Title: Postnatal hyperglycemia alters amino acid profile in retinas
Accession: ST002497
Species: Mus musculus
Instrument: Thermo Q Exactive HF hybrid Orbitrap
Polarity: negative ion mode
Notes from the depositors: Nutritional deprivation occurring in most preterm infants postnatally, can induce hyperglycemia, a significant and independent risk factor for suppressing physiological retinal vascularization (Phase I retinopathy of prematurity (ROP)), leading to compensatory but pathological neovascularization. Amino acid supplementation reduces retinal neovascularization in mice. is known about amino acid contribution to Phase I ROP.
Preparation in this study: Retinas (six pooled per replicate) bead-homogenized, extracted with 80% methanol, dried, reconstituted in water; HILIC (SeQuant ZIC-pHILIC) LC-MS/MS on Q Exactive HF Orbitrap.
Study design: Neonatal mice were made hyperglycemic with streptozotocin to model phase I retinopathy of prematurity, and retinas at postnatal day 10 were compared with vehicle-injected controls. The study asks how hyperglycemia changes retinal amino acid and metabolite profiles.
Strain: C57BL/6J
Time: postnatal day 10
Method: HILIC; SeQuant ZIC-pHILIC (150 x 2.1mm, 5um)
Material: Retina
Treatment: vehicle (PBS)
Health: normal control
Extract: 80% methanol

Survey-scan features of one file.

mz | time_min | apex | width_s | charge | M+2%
388.025 | 10.25 | 2.3e4 | 10 | - | -
299.037 | 10.25 | 2.3e4 | 8 | - | -
258.920 | 10.25 | 2.1e4 | 13 | - | -
245.114 | 10.25 | 2.0e4 | 13 | - | -
245.077 | 10.25 | 1.8e4 | 11 | - | -
144.869 | 10.25 | 1.7e4 | 10 | - | -
134.865 | 10.27 | 1.1e5 | 25 | - | -
136.890 | 10.27 | 7.6e4 | 19 | - | -
98.948 | 10.27 | 5.6e4 | 11 | - | -
247.040 | 10.27 | 4.5e4 | 18 | - | -
353.054 | 10.27 | 2.8e4 | 12 | - | -
229.057 | 10.27 | 2.3e4 | 17 | - | -
192.050 | 10.27 | 2.2e4 | 8 | - | -
84.950 | 10.27 | 2.0e4 | 17 | - | -
274.104 | 10.27 | 1.7e4 | 15 | - | -
288.120 | 10.30 | 8.3e4 | 21 | - | -
82.953 | 10.30 | 5.2e4 | 16 | - | -
169.832 | 10.30 | 4.5e4 | 24 | - | -
261.054 | 10.30 | 2.8e4 | 15 | - | -
138.859 | 10.30 | 2.2e4 | 24 | - | -
107.035 | 10.32 | 9.8e4 | 12 | - | -
167.836 | 10.32 | 6.1e4 | 22 | - | -
366.057 | 10.32 | 3.7e4 | 12 | - | -
91.039 | 10.32 | 2.0e4 | 18 | - | -
185.011 | 10.34 | 4.4e4 | 15 | - | -
68.994 | 10.34 | 3.0e4 | 45 | - | -
272.953 | 10.34 | 3.0e4 | 9 | - | -
274.951 | 10.34 | 2.1e4 | 7 | - | -
214.995 | 10.36 | 1.3e5 | 12 | - | -
216.992 | 10.36 | 3.6e4 | 14 | - | -
97.003 | 10.39 | 9.8e4 | 21 | - | -
125.000 | 10.39 | 8.7e4 | 15 | - | -
281.027 | 10.39 | 7.9e4 | 18 | - | -
255.822 | 10.39 | 3.1e4 | 7 | - | -
257.819 | 10.39 | 2.5e4 | 7 | - | -
337.062 | 10.39 | 2.4e4 | 8 | - | -
236.977 | 10.39 | 2.2e4 | 7 | - | -
78.958 | 10.39 | 1.9e4 | 48 | - | -
132.055 | 10.41 | 3.0e4 | 12 | - | -
135.030 | 10.41 | 2.8e4 | 56 | - | -
145.051 | 10.41 | 2.3e4 | 7 | - | -
181.028 | 10.43 | 8.8e4 | 6 | - | -
179.018 | 10.43 | 5.2e4 | 12 | - | -
203.053 | 10.43 | 4.1e4 | 13 | - | -
241.018 | 10.43 | 3.2e4 | 11 | - | -
187.060 | 10.43 | 2.4e4 | 35 | - | -
219.010 | 10.43 | 2.2e4 | 11 | - | -
91.039 | 10.43 | 2.1e4 | 13 | - | -
330.080 | 10.43 | 1.8e4 | 11 | - | -
191.066 | 10.46 | 5.0e4 | 23 | - | -
94.996 | 10.46 | 3.2e4 | 10 | - | -
284.982 | 10.46 | 2.2e4 | 10 | - | -
664.118 | 10.46 | 2.0e4 | 20 | - | -
125.899 | 10.48 | 1.2e5 | 11 | - | -
125.898 | 10.48 | 6.3e4 | 12 | - | -
127.896 | 10.48 | 3.8e4 | 64 | - | -
184.967 | 10.48 | 2.8e4 | 17 | - | -
194.939 | 10.48 | 2.5e4 | 16 | - | -
154.026 | 10.48 | 2.2e4 | 13 | - | -
162.959 | 10.50 | 5.8e4 | 14 | - | -
211.083 | 10.50 | 5.2e4 | 19 | - | -
188.938 | 10.50 | 4.8e4 | 14 | - | -
211.000 | 10.50 | 4.4e4 | 14 | - | -
263.070 | 10.50 | 2.9e4 | 18 | - | -
173.956 | 10.50 | 2.5e4 | 16 | - | -
344.109 | 10.50 | 2.4e4 | 16 | - | -
134.972 | 10.50 | 2.0e4 | 13 | - | -
122.966 | 10.53 | 3.7e4 | 16 | - | -
228.931 | 10.53 | 3.7e4 | 13 | - | -
166.956 | 10.53 | 3.4e4 | 16 | - | -
154.946 | 10.53 | 3.1e4 | 16 | - | -
156.942 | 10.53 | 2.6e4 | 17 | - | -
195.100 | 10.53 | 2.5e4 | 14 | - | -
217.032 | 10.53 | 2.2e4 | 13 | - | -
194.905 | 10.53 | 1.7e4 | 13 | - | -
112.987 | 10.56 | 1.5e5 | 47 | - | -
90.970 | 10.56 | 1.2e5 | 40 | - | -
116.927 | 10.56 | 6.9e4 | 13 | - | -
94.962 | 10.56 | 3.3e4 | 12 | - | -
172.072 | 10.56 | 3.0e4 | 16 | - | -
89.008 | 10.56 | 2.4e4 | 24 | - | -
236.004 | 10.58 | 7.5e4 | 22 | - | -
302.072 | 10.58 | 5.4e4 | 13 | - | -
435.135 | 10.58 | 3.3e4 | 11 | - | -
347.025 | 10.60 | 8.6e4 | 21 | 1 | -
195.099 | 10.60 | 3.0e4 | 7 | - | -
274.981 | 10.60 | 2.5e4 | 23 | - | -
226.015 | 10.60 | 1.8e4 | 16 | - | -
383.046 | 10.63 | 9.8e4 | 21 | - | -
365.036 | 10.63 | 7.1e4 | 19 | 1 | -
153.016 | 10.63 | 3.9e4 | 15 | - | -
94.996 | 10.63 | 3.5e4 | 8 | - | -
405.125 | 10.63 | 3.4e4 | 12 | - | -
431.104 | 10.63 | 2.2e4 | 14 | - | -
766.108 | 10.63 | 2.1e4 | 18 | - | -
206.048 | 10.63 | 1.9e4 | 16 | - | -
357.067 | 10.65 | 1.3e5 | 14 | 1 | -
256.049 | 10.65 | 1.1e5 | 40 | - | -
239.077 | 10.65 | 1.1e5 | 22 | - | -
353.072 | 10.65 | 9.1e4 | 15 | 1 | -
382.550 | 10.65 | 6.2e4 | 16 | - | -
141.016 | 10.65 | 5.6e4 | 15 | - | -
381.031 | 10.65 | 3.4e4 | 17 | - | -
421.113 | 10.65 | 3.1e4 | 10 | - | -
327.086 | 10.65 | 2.5e4 | 10 | - | -
254.697 | 10.65 | 2.3e4 | 17 | - | -
375.114 | 10.65 | 2.0e4 | 18 | - | -
170.996 | 10.65 | 1.9e4 | 22 | - | -
195.002 | 10.65 | 1.8e4 | 9 | - | -
107.035 | 10.67 | 1.3e5 | 17 | - | -
359.119 | 10.67 | 7.8e4 | 12 | 1 | -
368.037 | 10.67 | 5.6e4 | 13 | 1 | -
149.044 | 10.67 | 4.5e4 | 24 | - | -
132.055 | 10.67 | 3.9e4 | 10 | - | -
373.055 | 10.67 | 3.5e4 | 13 | - | -
145.051 | 10.67 | 3.0e4 | 6 | - | -
163.061 | 10.67 | 2.8e4 | 18 | - | -
91.029 | 10.67 | 2.5e4 | 21 | - | -
345.104 | 10.67 | 2.5e4 | 24 | - | -
148.050 | 10.67 | 2.3e4 | 9 | - | -
110.035 | 10.67 | 2.2e4 | 15 | - | -
121.051 | 10.67 | 1.9e4 | 10 | - | -
242.051 | 10.70 | 1.3e5 | 14 | 1 | -
401.057 | 10.70 | 4.1e4 | 19 | - | -
526.119 | 10.70 | 3.6e4 | 11 | - | -
218.077 | 10.70 | 3.4e4 | 17 | - | -
538.083 | 10.70 | 2.5e4 | 11 | - | -
361.007 | 10.70 | 2.2e4 | 19 | - | -
216.035 | 10.70 | 2.2e4 | 13 | - | -
192.036 | 10.70 | 2.2e4 | 11 | - | -
378.050 | 10.70 | 2.1e4 | 12 | - | -
424.033 | 10.70 | 2.0e4 | 15 | - | -
272.023 | 10.70 | 1.8e4 | 12 | - | -
190.035 | 10.72 | 1.6e5 | 50 | - | -
209.029 | 10.72 | 1.5e5 | 30 | 1 | -
282.065 | 10.72 | 1.0e5 | 21 | 1 | -
119.034 | 10.72 | 9.9e4 | 22 | - | -
358.135 | 10.72 | 9.2e4 | 12 | 1 | -
143.034 | 10.72 | 8.4e4 | 22 | - | -
396.060 | 10.72 | 6.0e4 | 13 | 1 | -
299.037 | 10.72 | 3.9e4 | 12 | - | -
126.055 | 10.72 | 3.4e4 | 19 | - | -
232.082 | 10.72 | 3.3e4 | 13 | - | -
212.064 | 10.72 | 3.3e4 | 11 | - | -
94.996 | 10.72 | 3.2e4 | 19 | - | -
371.083 | 10.72 | 2.7e4 | 15 | - | -
384.097 | 10.72 | 2.7e4 | 12 | - | -
158.042 | 10.72 | 2.6e4 | 13 | - | -
383.100 | 10.72 | 2.3e4 | 28 | - | -
91.039 | 10.72 | 2.0e4 | 6 | - | -
427.126 | 10.75 | 9.3e4 | 11 | 1 | -
307.114 | 10.75 | 6.2e4 | 18 | - | -
231.098 | 10.75 | 6.1e4 | 24 | - | -
486.056 | 10.75 | 4.8e4 | 12 | - | -
353.089 | 10.75 | 4.0e4 | 12 | - | -
118.073 | 10.75 | 3.9e4 | 11 | - | -
499.107 | 10.75 | 3.7e4 | 11 | - | -
292.016 | 10.75 | 3.2e4 | 15 | - | -
283.029 | 10.75 | 2.6e4 | 21 | - | -
474.092 | 10.75 | 2.4e4 | 17 | - | -
370.146 | 10.75 | 1.9e4 | 14 | - | -
259.091 | 10.75 | 1.9e4 | 8 | - | -
303.124 | 10.78 | 1.2e5 | 11 | - | -
271.102 | 10.78 | 9.4e4 | 11 | 1 | -
131.034 | 10.78 | 8.7e4 | 19 | - | -
315.088 | 10.78 | 8.4e4 | 15 | - | -
202.071 | 10.78 | 5.4e4 | 15 | - | -
118.027 | 10.78 | 4.9e4 | 11 | - | -
394.146 | 10.78 | 4.4e4 | 14 | - | -
94.963 | 10.78 | 3.3e4 | 25 | - | -
141.979 | 10.78 | 2.9e4 | 15 | - | -
193.034 | 10.78 | 2.5e4 | 19 | - | -
426.130 | 10.78 | 2.5e4 | 12 | - | -
347.052 | 10.78 | 2.4e4 | 17 | - | -
89.008 | 10.78 | 2.4e4 | 17 | - | -
72.008 | 10.78 | 2.0e4 | 29 | - | -
216.050 | 10.78 | 1.8e4 | 14 | - | -
74.023 | 10.80 | 1.6e5 | 15 | - | -
309.109 | 10.80 | 9.2e4 | 18 | - | -
309.094 | 10.80 | 8.6e4 | 15 | - | -
88.053 | 10.80 | 7.4e4 | 6 | - | -
306.100 | 10.80 | 5.6e4 | 12 | - | -
87.044 | 10.80 | 4.8e4 | 24 | - | -
160.043 | 10.80 | 4.3e4 | 21 | - | -
477.124 | 10.80 | 2.5e4 | 14 | - | -
311.109 | 10.80 | 2.2e4 | 12 | - | -
234.007 | 10.80 | 1.9e4 | 18 | - | -
311.098 | 10.80 | 1.8e4 | 15 | - | -
366.108 | 10.83 | 1.2e5 | 14 | - | -
131.058 | 10.83 | 7.8e4 | 8 | - | -
333.049 | 10.83 | 1.9e4 | 17 | - | -
119.047 | 10.83 | 1.8e4 | 12 | - | -
125.899 | 10.85 | 1.2e5 | 39 | - | -
343.136 | 10.85 | 3.9e4 | 14 | - | -
297.077 | 10.85 | 3.6e4 | 17 | - | -
304.067 | 10.85 | 3.5e4 | 12 | - | -
322.077 | 10.85 | 3.4e4 | 14 | - | -
173.044 | 10.85 | 3.2e4 | 27 | - | -
436.165 | 10.85 | 2.8e4 | 12 | - | -
545.252 | 10.85 | 2.8e4 | 7 | - | -
88.084 | 10.85 | 2.3e4 | 14 | - | -
274.177 | 10.88 | 7.8e4 | 16 | - | -
304.078 | 10.88 | 6.5e4 | 21 | - | -
154.026 | 10.88 | 4.8e4 | 19 | - | -
337.089 | 10.88 | 4.0e4 | 13 | - | -
168.042 | 10.88 | 2.6e4 | 20 | - | -
256.095 | 10.90 | 8.3e4 | 15 | - | -
197.021 | 10.90 | 6.9e4 | 15 | - | -
785.410 | 10.90 | 4.1e4 | 12 | - | -
116.933 | 10.90 | 3.9e4 | 95 | - | -
202.082 | 10.90 | 3.7e4 | 13 | - | -
300.119 | 10.90 | 3.7e4 | 25 | - | -
110.071 | 10.90 | 3.3e4 | 15 | - | -
355.100 | 10.90 | 3.3e4 | 14 | - | -
137.034 | 10.90 | 2.7e4 | 13 | - | -
155.058 | 10.93 | 6.3e4 | 13 | - | -
131.045 | 10.93 | 6.0e4 | 17 | - | -
357.046 | 10.93 | 5.2e4 | 17 | - | -
309.131 | 10.93 | 4.7e4 | 11 | - | -
186.019 | 10.93 | 4.4e4 | 17 | - | -
249.120 | 10.93 | 2.3e4 | 12 | - | -
176.043 | 10.93 | 1.9e4 | 18 | - | -
89.036 | 10.95 | 1.1e5 | 14 | - | -
214.044 | 10.95 | 1.0e5 | 18 | - | -
262.128 | 10.95 | 6.1e4 | 11 | - | -
241.011 | 10.95 | 5.7e4 | 16 | - | -
93.045 | 10.95 | 5.4e4 | 16 | - | -
131.068 | 10.95 | 3.0e4 | 20 | - | -
162.069 | 10.95 | 2.9e4 | 17 | - | -
443.140 | 10.95 | 2.7e4 | 8 | - | -
793.172 | 10.95 | 2.7e4 | 10 | - | -
307.067 | 10.95 | 2.1e4 | 17 | - | -
261.207 | 10.95 | 1.7e4 | 8 | - | -
523.270 | 10.98 | 1.1e5 | 11 | 1 | -
362.077 | 10.98 | 9.9e4 | 10 | - | -
662.102 | 10.98 | 8.3e4 | 14 | 1 | -
654.340 | 10.98 | 7.5e4 | 13 | - | -
164.979 | 10.98 | 7.3e4 | 13 | - | -
322.089 | 10.98 | 5.7e4 | 13 | - | -
218.066 | 10.98 | 5.4e4 | 17 | - | -
416.201 | 10.98 | 4.5e4 | 10 | - | -
252.054 | 10.98 | 4.5e4 | 28 | - | -
285.131 | 10.98 | 3.8e4 | 12 | - | -
270.065 | 10.98 | 2.9e4 | 23 | - | -
341.150 | 10.98 | 2.6e4 | 12 | - | -
84.009 | 10.98 | 2.4e4 | 17 | - | -
330.094 | 10.98 | 2.4e4 | 11 | - | -
285.021 | 10.98 | 1.9e4 | 13 | - | -
393.198 | 10.98 | 1.8e4 | 7 | - | -
97.027 | 11.00 | 1.2e5 | 14 | - | -
95.975 | 11.02 | 4.0e4 | 17 | - | -
321.105 | 11.02 | 3.4e4 | 17 | - | -
225.998 | 11.02 | 3.0e4 | 13 | - | -
568.233 | 11.04 | 6.0e4 | 9 | - | -
349.041 | 11.04 | 4.9e4 | 17 | - | -
93.018 | 11.04 | 4.5e4 | 99 | - | -
437.163 | 11.04 | 4.1e4 | 8 | - | -
540.054 | 11.04 | 2.2e4 | 14 | - | -
306.094 | 11.04 | 2.0e4 | 6 | - | -
106.040 | 11.06 | 1.4e5 | 5 | - | -
238.020 | 11.06 | 8.8e4 | 16 | - | -
470.060 | 11.06 | 3.7e4 | 22 | - | -
386.146 | 11.06 | 3.5e4 | 12 | - | -
247.039 | 11.06 | 3.1e4 | 18 | - | -
199.169 | 11.06 | 3.0e4 | 21 | - | -
134.046 | 11.06 | 2.6e4 | 9 | - | -
353.071 | 11.06 | 1.9e4 | 12 | - | -
92.046 | 11.09 | 1.0e5 | 16 | - | -
222.865 | 11.09 | 5.6e4 | 12 | - | -
277.058 | 11.09 | 4.9e4 | 8 | - | -
126.010 | 11.11 | 8.9e4 | 8 | - | -
175.150 | 11.11 | 7.7e4 | 15 | - | -
215.114 | 11.11 | 7.0e4 | 12 | - | -
174.898 | 11.11 | 6.9e4 | 18 | - | -
373.038 | 11.11 | 6.4e4 | 8 | - | -
255.076 | 11.11 | 5.3e4 | 11 | - | -
174.856 | 11.11 | 4.1e4 | 12 | - | -
366.067 | 11.11 | 2.1e4 | 11 | - | -
385.062 | 11.14 | 1.5e5 | 13 | - | -
125.017 | 11.14 | 4.8e4 | 17 | - | -
102.018 | 11.14 | 4.7e4 | 20 | - | -
511.160 | 11.14 | 4.5e4 | 7 | - | -
228.080 | 11.14 | 3.9e4 | 12 | - | -
353.540 | 11.14 | 3.8e4 | 13 | - | -
127.002 | 11.14 | 3.2e4 | 15 | - | -
94.996 | 11.14 | 3.0e4 | 8 | - | -
89.038 | 11.14 | 2.4e4 | 47 | - | -
905.042 | 11.14 | 1.8e4 | 9 | - | -
197.006 | 11.16 | 1.4e5 | 11 | - | -
350.049 | 11.16 | 1.3e5 | 11 | - | -
322.021 | 11.16 | 1.3e5 | 9 | - | -
253.002 | 11.16 | 9.4e4 | 18 | - | -
145.049 | 11.16 | 5.9e4 | 21 | - | -
94.963 | 11.16 | 3.0e4 | 21 | - | -
201.020 | 11.18 | 9.0e4 | 16 | - | -
351.174 | 11.18 | 7.6e4 | 12 | - | -
259.006 | 11.18 | 2.4e4 | 8 | - | -
88.386 | 11.18 | 2.0e4 | 17 | - | -
169.097 | 11.18 | 2.0e4 | 8 | - | -
372.086 | 11.20 | 6.0e4 | 17 | - | -
299.031 | 11.20 | 5.0e4 | 16 | - | -
630.122 | 11.20 | 4.0e4 | 6 | - | -
135.030 | 11.20 | 3.7e4 | 15 | - | -
174.389 | 11.20 | 3.1e4 | 13 | - | -
425.054 | 11.22 | 9.6e4 | 10 | - | -
505.106 | 11.22 | 4.9e4 | 16 | - | -
249.054 | 11.22 | 4.7e4 | 16 | - | -
628.508 | 11.22 | 3.8e4 | 22 | - | -
91.029 | 11.22 | 2.2e4 | 13 | - | -
364.088 | 11.24 | 1.3e5 | 11 | 1 | -
231.062 | 11.24 | 1.0e5 | 15 | - | -
550.069 | 11.24 | 7.9e4 | 9 | - | -
365.135 | 11.24 | 7.5e4 | 21 | - | -
99.044 | 11.27 | 4.5e4 | 16 | - | -
110.007 | 11.30 | 5.6e4 | 16 | - | -
253.013 | 11.30 | 5.0e4 | 18 | - | -
227.103 | 11.30 | 4.4e4 | 31 | - | -
461.766 | 11.30 | 4.1e4 | 33 | - | -
186.997 | 11.30 | 3.8e4 | 35 | - | -
68.994 | 11.30 | 2.8e4 | 24 | - | -
69.835 | 11.30 | 2.7e4 | 18 | - | -
88.385 | 11.30 | 1.9e4 | 36 | - | -
152.533 | 11.33 | 1.4e5 | 18 | - | -
222.863 | 11.33 | 8.9e4 | 20 | - | -
378.072 | 11.33 | 8.9e4 | 10 | - | -
81.952 | 11.33 | 8.3e4 | 20 | - | -
362.077 | 11.33 | 6.0e4 | 9 | - | -
157.130 | 11.33 | 4.2e4 | 10 | - | -
226.266 | 11.33 | 4.0e4 | 42 | - | -
100.563 | 11.33 | 3.7e4 | 21 | - | -
115.442 | 11.33 | 3.6e4 | 22 | - | -
78.293 | 11.33 | 3.1e4 | 23 | - | -
249.094 | 11.35 | 1.6e5 | 10 | - | -
874.096 | 11.35 | 1.6e5 | 12 | 1 | 32
123.956 | 11.35 | 1.6e5 | 10 | - | -
316.034 | 11.35 | 1.3e5 | 19 | - | -
106.980 | 11.35 | 1.2e5 | 16 | - | -
293.011 | 11.35 | 1.1e5 | 12 | - | -
668.056 | 11.35 | 1.1e5 | 12 | - | -
123.930 | 11.35 | 7.9e4 | 14 | - | -
272.999 | 11.35 | 5.9e4 | 20 | - | -
298.023 | 11.35 | 5.3e4 | 13 | - | -
279.341 | 11.35 | 4.5e4 | 41 | - | -
353.542 | 11.35 | 4.1e4 | 27 | - | -
279.076 | 11.35 | 3.9e4 | 27 | - | -
123.976 | 11.35 | 3.3e4 | 15 | - | -
151.011 | 11.35 | 3.3e4 | 20 | - | -
383.100 | 11.35 | 2.9e4 | 9 | - | -
95.968 | 11.35 | 2.8e4 | 10 | - | -
272.088 | 11.35 | 2.8e4 | 16 | - | -
420.022 | 11.35 | 2.7e4 | 15 | - | -
79.943 | 11.35 | 2.3e4 | 12 | - | -
82.029 | 11.35 | 2.3e4 | 19 | - | -
80.964 | 11.38 | 1.1e5 | 32 | - | -
278.998 | 11.38 | 8.9e4 | 26 | - | -
207.989 | 11.38 | 8.3e4 | 26 | - | -
521.033 | 11.38 | 8.2e4 | 12 | - | -
204.050 | 11.38 | 7.1e4 | 11 | - | -
545.037 | 11.38 | 6.4e4 | 10 | - | -
124.386 | 11.38 | 6.4e4 | 16 | - | -
793.071 | 11.38 | 6.0e4 | 8 | - | -
128.006 | 11.38 | 5.9e4 | 16 | - | -
123.628 | 11.38 | 5.8e4 | 15 | - | -
396.018 | 11.38 | 5.5e4 | 16 | - | -
556.106 | 11.38 | 5.1e4 | 12 | - | -
144.077 | 11.38 | 4.7e4 | 13 | - | -
157.130 | 11.38 | 3.2e4 | 23 | - | -
253.021 | 11.38 | 3.0e4 | 10 | - | -
91.038 | 11.38 | 2.8e4 | 69 | - | -
100.564 | 11.38 | 2.8e4 | 41 | - | -
261.072 | 11.41 | 1.1e5 | 12 | - | -
222.864 | 11.41 | 9.5e4 | 23 | - | -
320.065 | 11.41 | 7.0e4 | 16 | - | -
628.517 | 11.41 | 4.4e4 | 23 | - | -
124.984 | 11.41 | 4.4e4 | 18 | - | -
905.062 | 11.41 | 4.3e4 | 23 | - | -
123.626 | 11.41 | 4.0e4 | 19 | - | -
109.039 | 11.44 | 1.2e5 | 14 | - | -
314.066 | 11.44 | 1.1e5 | 16 | - | -
250.018 | 11.44 | 8.3e4 | 15 | - | -
520.106 | 11.44 | 5.8e4 | 10 | - | -
200.055 | 11.44 | 5.3e4 | 19 | - | -
91.029 | 11.44 | 4.8e4 | 5 | - | -
536.089 | 11.44 | 4.1e4 | 14 | - | -
171.138 | 11.44 | 3.3e4 | 26 | - | -
811.589 | 11.44 | 2.7e4 | 13 | - | -
449.108 | 11.44 | 2.5e4 | 17 | - | -
124.081 | 11.47 | 1.5e5 | 16 | - | -
123.957 | 11.47 | 9.0e4 | 8 | - | -
342.097 | 11.47 | 6.2e4 | 14 | - | -
101.071 | 11.47 | 5.4e4 | 17 | - | -
299.024 | 11.47 | 3.8e4 | 9 | - | -
335.095 | 11.47 | 2.3e4 | 9 | - | -
334.045 | 11.47 | 2.0e4 | 12 | - | -
145.030 | 11.49 | 1.6e5 | 16 | - | -
292.058 | 11.49 | 1.0e5 | 12 | - | -
222.868 | 11.49 | 5.3e4 | 10 | - | -
295.093 | 11.49 | 2.8e4 | 11 | - | -
272.007 | 11.49 | 2.7e4 | 18 | - | -
146.076 | 11.52 | 1.5e5 | 5 | - | -
